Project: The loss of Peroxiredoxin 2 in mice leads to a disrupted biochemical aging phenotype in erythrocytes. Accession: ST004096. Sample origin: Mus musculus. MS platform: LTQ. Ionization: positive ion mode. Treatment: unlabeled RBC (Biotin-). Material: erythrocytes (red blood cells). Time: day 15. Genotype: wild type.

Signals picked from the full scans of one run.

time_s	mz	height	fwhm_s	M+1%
164	653.8	1.8e4	3	-
164	347.9	1.7e4	3	-
164	497.9	1.7e4	2	-
164	388.1	1.2e4	3	-
164	381.5	1.1e4	3	-
164	487.0	1.0e4	5	-
164	512.6	9.6e3	2	-
164	342.2	8.6e3	3	-
164	849.3	6.7e3	3	-
164	351.0	6.2e3	3	-
164	231.2	3.6e4	2	-
164	596.9	3.3e4	1	-
164	330.9	2.7e4	4	27
164	427.4	2.5e4	3	-
164	374.1	2.4e4	3	-
164	355.9	2.3e4	2	-
164	300.9	2.1e4	3	-
164	498.9	1.9e4	3	-
164	259.1	1.7e4	2	-
164	367.3	1.6e4	3	-
164	316.9	1.3e4	3	-
164	154.2	1.2e4	7	-
164	851.6	1.1e4	2	-
164	415.4	1.1e4	3	-
164	500.8	1.1e4	2	-
164	343.1	9.3e3	3	-
164	318.0	8.0e3	3	-
164	379.9	8.0e3	3	-
164	590.8	7.3e3	3	-
164	613.1	6.7e3	3	-
164	488.0	6.7e3	3	-
164	338.0	6.1e3	4	-
164	486.1	6.1e3	3	-
165	595.8	5.2e4	2	-
165	259.9	4.1e4	3	-
165	222.1	3.8e4	3	-
165	306.0	2.6e4	2	-
165	415.9	1.6e4	4	-
165	610.0	1.5e4	3	-
165	499.9	1.5e4	3	-
165	391.9	1.3e4	3	-
165	312.2	8.4e3	5	-
165	477.6	8.1e3	2	-
165	456.1	7.0e3	3	-
165	333.9	2.0e4	3	-
165	508.7	1.3e4	3	-
165	238.1	1.0e4	16	-
165	382.8	8.8e3	4	-
165	386.0	8.3e3	3	-
165	364.1	7.6e3	3	-
165	373.7	7.4e3	2	-
165	523.0	7.0e3	4	-
166	311.3	9.0e3	2	-
166	416.3	6.3e3	3	-
166	542.2	6.1e3	1	-
166	409.2	1.2e4	14	-
167	411.3	2.9e4	3	-
167	176.1	1.7e4	11	-
167	328.2	8.5e3	4	-
167	309.1	8.0e3	5	-
167	430.2	5.4e4	2	21
168	194.1	2.0e4	10	-
168	105.1	1.4e4	24	-
168	267.1	7.7e3	10	-
168	121.2	2.6e4	11	-
168	252.1	1.7e4	2	-
168	228.1	9.3e3	11	-
168	458.9	8.9e3	2	32
168	298.1	6.8e3	5	-
169	257.1	1.7e4	2	-
169	270.1	1.4e4	3	-
169	318.2	1.0e4	3	-
169	560.2	1.9e4	2	38
169	339.3	1.1e4	2	-
169	341.2	1.1e4	2	-
169	547.1	7.5e3	3	-
170	340.2	1.7e4	3	-
170	281.2	6.0e3	12	-
170	500.1	1.2e4	3	23
170	287.1	7.8e3	10	-
170	387.5	7.1e3	6	-
170	263.2	6.7e3	9	-
171	393.3	1.4e4	3	-
171	126.2	8.9e3	12	-
171	371.3	7.7e3	3	-
171	178.1	2.1e4	24	-
171	407.3	1.6e4	2	-
171	253.1	9.0e3	22	-
172	411.0	2.8e4	11	-
172	148.3	2.6e4	25	-
172	401.4	1.8e4	6	-
172	195.1	4.8e4	11	-
172	417.3	2.5e4	13	-
172	416.2	2.0e4	2	-
172	329.2	1.2e4	9	-
172	230.1	1.1e4	11	-
172	288.0	1.1e4	7	-
173	189.1	1.3e4	19	-
173	243.1	1.1e4	10	-
173	232.1	1.2e4	11	-
173	258.1	9.9e3	5	-
173	426.0	8.1e3	9	-
173	312.2	7.3e3	5	-
174	412.7	8.0e3	4	-
174	420.1	7.8e3	4	-
174	128.3	1.1e4	12	-
175	241.1	1.3e4	10	-
175	410.4	1.2e4	4	-
175	311.2	7.1e3	8	-
175	127.2	1.9e4	49	-
175	316.1	9.1e3	6	-
175	113.2	7.1e3	12	-
176	364.9	3.6e4	3	24
176	347.1	2.4e4	1	-
176	348.2	1.5e4	2	37
176	364.2	9.3e3	4	-
176	415.2	8.5e3	3	-
176	145.1	1.7e4	24	-
176	426.0	9.9e3	6	-
176	405.9	9.0e3	4	-
176	276.1	7.5e3	3	-
176	398.2	6.2e3	3	-
177	637.6	5.5e4	2	47
177	266.0	2.7e4	2	-
177	131.2	1.7e4	26	-
177	376.9	1.4e4	3	-
177	275.2	1.3e4	2	-
177	352.0	1.2e4	3	-
177	274.1	1.2e4	18	-
177	496.0	8.4e3	2	-
177	350.1	8.1e3	2	-
177	423.7	8.0e3	3	-
177	575.5	7.5e3	2	-
177	405.1	6.9e3	2	-
177	639.7	5.8e4	2	41
177	268.0	3.0e4	2	-
177	374.8	1.5e4	3	-
177	372.3	1.3e4	3	-
177	318.1	1.2e4	3	-
177	277.2	1.1e4	3	-
177	429.9	1.1e4	2	-
177	345.9	9.6e3	2	-
177	590.7	8.2e3	3	-
177	589.9	8.1e3	3	-
177	356.0	7.9e3	2	-
177	305.1	7.5e3	7	-
177	353.4	7.5e3	5	-
177	413.8	7.4e3	2	-
177	526.4	7.2e3	4	-
177	430.9	6.5e3	3	-
177	459.8	6.1e3	4	-
178	260.2	4.6e4	2	-
178	379.7	1.0e4	2	-
178	377.7	1.0e4	2	-
178	373.2	9.2e3	2	-
178	462.9	6.0e3	2	-
178	318.5	7.4e3	4	-
178	329.4	1.6e4	4	-
178	144.2	1.0e4	24	-
178	408.5	8.9e3	11	-
178	367.1	6.7e3	6	-
178	399.3	6.3e3	2	-
179	214.1	4.1e4	2	-
179	216.1	2.0e4	13	-
179	232.1	1.9e4	9	-
179	142.2	4.2e4	2	-
179	143.2	2.2e4	9	-
180	441.1	7.7e3	4	-
180	294.1	6.0e3	4	-
180	101.2	1.1e4	26	-
180	451.3	9.9e3	2	41
180	515.1	7.9e3	4	51
181	280.1	1.9e4	2	-
181	460.1	1.8e4	2	-
181	409.4	1.7e4	6	-
181	295.1	8.1e3	6	-
181	402.4	6.5e3	11	-
181	243.2	1.0e4	10	-
181	140.2	8.6e3	7	-
181	264.1	8.5e3	14	-
181	113.2	7.6e3	12	-
181	320.1	7.2e3	4	-
182	411.5	3.6e4	9	-
182	194.1	2.4e4	13	-
182	531.1	6.2e3	2	-
182	121.1	2.1e4	13	-
182	296.0	6.3e3	6	-
182	288.1	7.6e3	7	-
182	360.2	6.1e3	3	-
183	336.8	7.7e3	7	-
184	348.0	6.8e3	2	-
184	189.1	1.5e4	12	-
185	312.2	6.7e3	15	-
185	182.2	5.9e4	3	-
186	155.1	1.9e4	48	-
186	221.1	9.6e3	11	-
186	250.1	6.8e3	13	-
186	416.1	1.3e4	2	-
186	303.2	7.2e3	6	-
186	309.2	6.9e3	9	-
186	409.8	9.6e3	5	-
186	407.4	9.6e3	7	-
186	384.3	6.6e3	10	-
187	208.1	1.6e4	13	-
187	321.2	1.0e4	2	-
187	476.2	5.6e4	2	26
187	343.9	8.0e3	3	-
187	481.3	7.0e3	2	-
187	364.2	6.7e3	2	-
187	349.2	6.3e3	3	-
188	495.3	8.1e3	2	46
188	315.1	7.2e3	13	-
188	210.0	4.1e4	11	-
188	410.7	2.2e4	7	-
188	338.1	8.4e3	2	-
189	411.2	2.7e4	21	-
189	193.1	1.7e4	12	-
189	227.1	1.6e4	3	-
189	504.3	1.3e4	3	24
189	805.3	7.4e3	4	-
189	413.2	6.3e3	4	-
189	409.3	1.2e4	7	-
190	411.9	2.5e4	7	-
190	277.0	1.8e4	3	-
190	332.3	1.3e4	2	-
190	385.1	1.0e4	3	-
190	346.1	9.3e3	2	-
190	368.2	9.2e3	3	-
190	340.5	6.9e3	5	-
191	275.9	5.1e4	3	-
191	450.7	3.8e4	2	-
191	348.0	3.5e4	2	-
191	470.4	2.0e4	2	-
191	448.1	1.9e4	3	-
191	327.0	1.6e4	2	-
191	304.1	1.4e4	5	-
191	319.1	1.1e4	3	-
191	626.7	9.7e3	3	-
191	290.0	8.6e3	3	-
191	461.9	8.2e3	3	-
191	539.0	8.1e3	3	27
191	526.4	8.0e3	2	-
191	315.5	6.2e3	3	-
191	454.2	5.4e4	3	-
191	255.1	3.3e4	2	-
191	275.3	1.8e4	3	-
191	632.9	1.7e4	3	36
191	628.2	1.2e4	3	-
191	128.5	9.4e3	2	-
191	194.1	2.5e4	21	-
192	262.0	1.5e4	6	-
192	345.1	1.0e4	3	-
192	237.1	1.0e4	26	-
192	558.2	9.0e3	2	28
192	188.1	3.0e4	4	-
192	320.1	1.1e4	2	-
193	172.3	3.9e4	6	-
193	119.1	1.5e4	23	-
193	412.8	9.2e3	5	-
193	410.3	1.6e4	8	-
194	520.3	4.6e4	2	27
194	460.2	1.3e4	2	30
194	264.1	9.4e3	4	-
194	525.2	9.3e3	1	38
194	534.3	5.0e4	2	29
194	226.2	2.0e4	4	-
194	243.1	1.3e4	4	-
194	132.2	1.2e4	20	-
194	462.0	6.8e3	2	-
194	539.4	6.4e3	2	-
195	195.1	5.6e4	35	-
195	222.3	1.0e4	4	-
195	441.3	8.8e3	3	-
195	548.3	6.7e3	3	-
195	361.1	4.2e4	2	26
195	391.0	2.2e4	22	-
196	349.1	1.1e4	3	-
196	296.3	9.2e3	2	-
196	378.1	9.1e3	2	-
196	812.1	7.2e3	4	-
196	517.2	7.6e3	3	-
196	303.2	6.3e3	5	-
197	121.2	1.9e4	13	-
197	317.2	7.4e3	3	-
197	191.1	1.8e4	21	-
198	413.1	8.9e3	7	-
198	805.3	6.3e3	6	40
198	116.2	1.3e4	23	-
200	564.3	4.5e4	2	36
200	230.1	1.2e4	22	-
200	307.1	6.6e3	8	-
201	578.2	3.9e4	2	26
201	104.2	1.6e4	21	-
201	278.3	1.4e4	13	-
201	504.3	6.1e3	2	40
201	207.0	2.3e4	19	-
201	393.2	6.3e3	15	-
201	99.4	6.1e3	3	-
201	129.1	3.5e4	22	-
201	592.4	7.1e3	2	-
201	384.3	6.2e3	4	-
202	238.1	7.6e3	12	-
202	111.2	6.2e3	14	-
202	208.1	2.7e4	11	-
203	312.2	7.2e3	6	-
203	323.3	1.8e4	27	-
203	154.2	9.5e3	21	-
204	811.4	7.1e3	2	-
204	211.1	2.1e4	7	-
204	341.1	1.2e4	3	-
205	160.2	1.7e4	22	-
205	608.3	3.3e4	2	42
205	192.1	2.8e4	3	-
205	242.1	1.0e4	13	-
205	400.2	8.9e3	2	-
205	250.1	8.8e3	15	-
206	146.1	2.5e4	3	-
206	622.3	2.7e4	2	36
206	178.1	2.5e4	22	-
206	336.5	8.6e3	4	-
207	157.1	2.6e4	21	-
207	187.1	2.3e4	48	-
207	190.1	1.8e4	22	-
207	412.6	9.2e3	9	-
207	252.1	9.5e3	12	-
208	394.4	4.9e4	3	-
208	176.1	2.5e4	21	-
208	408.2	9.4e3	7	-
208	272.1	1.3e4	7	-
208	167.0	4.4e4	48	-
208	177.0	2.5e4	29	-
208	128.2	1.8e4	4	-
208	287.1	1.1e4	16	-
209	411.2	4.8e4	5	-
209	175.0	3.2e4	22	-
209	159.1	2.2e4	22	-
209	161.0	2.2e4	34	-
209	680.1	6.5e3	1	-
209	149.0	5.9e4	47	-
209	423.0	7.1e3	2	-
210	141.2	1.7e4	7	-
210	410.1	1.4e4	4	-
210	331.0	1.2e4	9	-
210	469.9	9.9e3	2	-
210	475.4	6.0e3	3	-
210	124.1	6.1e4	21	-
210	464.0	2.4e4	2	31
210	652.3	2.2e4	2	39
210	335.2	1.9e4	2	-
210	441.3	1.0e4	3	37
210	142.2	9.0e3	5	-
210	469.1	6.1e3	4	-
211	370.2	1.0e4	2	-
211	336.2	7.5e3	9	-
211	329.9	2.6e4	5	-
211	342.2	1.7e4	2	-
211	278.1	1.0e4	4	-
212	389.2	1.7e4	3	-
212	266.0	1.0e4	1	-
212	329.1	9.6e3	5	-
212	811.0	7.9e3	6	-
212	309.1	7.3e3	3	-
212	334.4	7.2e3	4	-
212	419.1	4.6e4	3	29
212	592.0	1.5e4	2	-
212	292.1	1.3e4	2	-
212	290.1	1.2e4	9	-
212	337.1	1.1e4	7	-
212	413.3	1.1e4	1	-
212	294.1	8.4e3	5	-
212	583.9	7.6e3	4	-
212	550.1	6.0e3	3	-
213	426.2	4.4e4	3	-
213	289.1	3.6e4	2	-
213	450.6	2.5e4	3	-
213	220.1	2.2e4	5	-
213	431.0	1.9e4	3	-
213	291.1	1.6e4	4	-
213	400.3	1.5e4	4	-
213	317.2	1.3e4	2	-
213	453.8	1.3e4	11	-
213	432.2	1.2e4	3	-
213	453.2	1.0e4	11	-
213	282.1	9.5e3	8	-
213	340.4	9.4e3	5	-
213	591.7	9.2e3	3	-
213	613.0	8.9e3	2	56
213	525.8	7.6e3	3	-
213	438.5	6.5e3	3	-
213	361.8	6.0e4	1	-
213	424.2	5.8e4	3	-
213	594.9	4.2e4	2	-
213	595.9	3.6e4	3	-
213	316.0	3.5e4	2	-
213	379.6	3.3e4	2	26
213	363.5	1.0e4	2	-
213	519.0	8.1e3	2	-
213	353.2	7.0e3	5	-
213	339.1	6.9e3	3	-
213	520.1	6.2e3	8	-
